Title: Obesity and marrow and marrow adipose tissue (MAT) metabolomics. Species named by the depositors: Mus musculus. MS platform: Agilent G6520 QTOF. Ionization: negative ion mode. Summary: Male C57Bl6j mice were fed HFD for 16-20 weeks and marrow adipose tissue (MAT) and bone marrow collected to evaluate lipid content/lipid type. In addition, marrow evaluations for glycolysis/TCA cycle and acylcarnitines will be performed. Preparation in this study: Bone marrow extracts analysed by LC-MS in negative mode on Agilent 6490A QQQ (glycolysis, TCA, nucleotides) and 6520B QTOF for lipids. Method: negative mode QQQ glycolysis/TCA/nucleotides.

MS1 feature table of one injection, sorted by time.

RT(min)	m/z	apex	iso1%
26.04	418.243	7.0e2	-
26.06	331.923	1.2e3	-
26.06	439.879	7.5e2	-
26.09	534.813	9.4e2	-
26.14	356.998	9.7e2	-
26.14	446.252	7.8e2	-
26.16	177.043	9.4e2	-
26.17	253.024	9.7e2	-
26.17	500.843	7.4e2	-
26.21	191.022	8.5e2	-
26.21	315.907	7.7e2	-
26.22	285.102	7.6e2	-
26.27	371.872	9.7e2	-
26.27	274.056	8.9e2	-
26.29	160.845	7.8e2	-
26.29	174.064	7.2e2	-
26.29	285.050	6.9e2	-
26.31	193.056	8.0e2	-
26.32	444.869	7.9e2	-
26.34	250.979	7.3e2	-
26.34	235.928	6.8e2	-
26.36	261.057	1.3e3	-
26.37	460.234	7.2e2	-
26.41	372.866	8.3e2	-
26.42	214.917	8.7e2	-
26.44	442.869	1.1e3	-
26.44	230.918	1.0e3	-
26.44	517.274	9.6e2	-
26.44	316.902	6.7e2	-
26.47	578.820	8.7e2	44
26.47	449.295	6.7e2	-
26.49	412.824	7.6e2	-
26.49	291.101	6.8e2	-
26.51	275.110	1.1e3	-
26.51	309.103	9.5e2	-
26.52	329.925	1.2e3	-
26.54	477.268	9.8e2	-
26.56	177.045	8.3e2	-
26.57	162.841	1.0e3	-
26.59	505.278	1.2e3	-
26.59	516.295	7.8e2	-
26.60	315.908	7.7e2	-
26.60	439.878	7.3e2	-
26.60	444.865	7.1e2	-
26.62	367.890	9.7e2	-
26.62	275.105	6.9e2	-
26.65	180.991	1.0e3	-
26.65	474.262	9.6e2	-
26.67	458.222	8.7e2	-
26.67	326.029	7.7e2	-
26.69	605.342	7.4e2	-
26.72	275.109	1.2e3	-
26.72	116.964	7.2e2	-
26.74	388.974	9.4e2	-
26.75	348.878	1.0e3	-
26.75	682.346	7.3e2	-
26.79	291.103	8.7e2	-
26.79	285.050	8.3e2	-
26.79	458.229	7.9e2	-
26.79	358.164	7.4e2	-
26.79	395.872	7.3e2	-
26.79	371.875	6.9e2	-
26.80	546.315	9.4e2	-
26.80	643.362	8.4e2	-
26.80	698.357	7.7e2	-
26.80	465.257	7.4e2	-
26.80	417.274	6.8e2	-
26.82	519.282	1.0e3	-
26.82	460.305	7.1e2	-
26.84	294.891	1.2e3	-
26.84	208.073	1.2e3	-
26.84	476.318	1.1e3	-
26.84	403.193	9.2e2	-
26.85	545.294	1.2e3	-
26.85	701.362	7.8e2	-
26.85	698.350	6.7e2	-
26.87	438.969	1.3e3	-
26.87	528.291	7.6e2	-
26.87	479.270	7.2e2	-
26.87	541.283	7.2e2	-
26.89	605.348	1.1e3	-
26.89	432.266	1.1e3	-
26.89	450.309	8.4e2	-
26.89	500.271	8.3e2	-
26.89	347.210	7.6e2	-
26.89	401.202	7.6e2	-
26.89	304.172	7.0e2	-
26.89	619.347	6.7e2	-
26.90	419.277	9.8e2	-
26.90	420.237	8.1e2	-
26.90	365.231	7.3e2	-
26.92	471.261	1.3e3	-
26.92	699.369	1.2e3	-
26.92	514.295	1.2e3	-
26.92	460.247	1.1e3	-
26.92	543.294	1.1e3	-
26.92	518.289	8.2e2	-
26.92	728.361	7.3e2	-
26.92	791.362	7.3e2	-
26.94	318.151	7.7e2	-
26.94	672.335	7.1e2	-
26.94	547.304	6.9e2	-
26.95	474.267	1.3e3	-
26.95	581.361	1.3e3	-
26.95	617.352	1.2e3	-
26.95	270.904	9.8e2	-
26.95	375.185	9.0e2	-
26.95	675.352	7.8e2	-
26.95	334.145	7.5e2	-
26.95	556.334	7.4e2	-
26.95	666.330	7.0e2	-
26.97	275.106	1.2e3	-
26.97	341.039	1.1e3	-
26.97	683.343	9.4e2	-
26.97	372.137	8.0e2	-
26.97	395.868	7.6e2	-
26.97	193.056	7.5e2	-
26.97	728.367	7.3e2	-
26.99	681.351	1.1e3	-
26.99	711.351	8.2e2	-
27.00	309.104	1.1e3	-
27.00	592.333	8.5e2	-
27.00	528.285	7.6e2	-
27.00	404.995	7.5e2	-
27.00	638.337	7.3e2	-
27.00	417.189	6.8e2	-
27.02	661.376	1.2e3	57
27.02	546.319	1.1e3	-
27.02	344.985	1.0e3	-
27.02	192.071	9.1e2	-
27.02	415.184	7.8e2	-
27.04	348.881	1.1e3	-
27.04	681.359	1.0e3	-
27.04	328.963	8.1e2	-
27.04	619.342	7.5e2	-
27.05	174.061	1.2e3	-
27.05	665.337	1.1e3	-
27.05	332.135	1.1e3	-
27.05	518.290	1.0e3	-
27.05	500.267	9.2e2	-
27.05	448.272	9.1e2	-
27.05	423.278	8.5e2	-
27.05	618.350	7.7e2	-
27.05	565.294	7.6e2	-
27.07	545.301	1.1e3	-
27.07	195.813	9.3e2	-
27.07	199.172	8.9e2	-
27.07	289.093	8.6e2	-
27.09	476.317	1.2e3	-
27.09	511.286	9.7e2	-
27.09	330.087	7.1e2	-
27.09	572.333	6.9e2	-
27.09	195.033	6.8e2	-
27.10	664.341	1.1e3	-
27.10	765.347	9.0e2	-
27.10	401.201	8.8e2	-
27.10	423.095	8.2e2	-
27.10	358.159	7.1e2	-
27.10	679.369	7.1e2	-
27.12	544.305	1.1e3	-
27.12	729.361	1.1e3	-
27.12	543.300	9.5e2	-
27.12	755.381	8.9e2	-
27.12	358.162	8.8e2	-
27.14	519.287	1.2e3	-
27.14	546.312	1.1e3	-
27.14	299.209	9.0e2	-
27.14	293.175	8.4e2	-
27.15	545.293	1.1e3	-
27.15	431.180	9.8e2	-
27.15	458.223	9.7e2	-
27.15	638.957	7.0e2	-
27.17	460.237	1.2e3	-
27.17	514.298	1.1e3	-
27.17	440.874	8.1e2	-
27.17	364.239	7.7e2	-
27.17	405.000	7.3e2	-
27.17	301.223	6.7e2	-
27.19	317.097	1.2e3	-
27.19	419.279	1.2e3	-
27.19	516.286	1.2e3	-
27.19	299.212	8.9e2	-
27.19	391.251	7.9e2	-
27.19	422.116	6.8e2	-
27.20	256.241	1.2e3	-
27.20	276.054	1.2e3	-
27.20	157.125	7.9e2	-
27.20	465.266	7.8e2	-
27.20	191.021	6.8e2	-
27.22	579.332	1.2e3	-
27.22	458.233	8.9e2	-
27.22	431.278	8.1e2	-
27.22	709.359	7.5e2	-
27.23	420.241	8.7e2	-
27.23	548.290	6.8e2	-
27.25	639.324	8.7e2	-
27.25	423.246	8.5e2	-
27.25	263.060	8.4e2	-
27.25	474.851	7.0e2	-
27.25	332.141	6.9e2	-
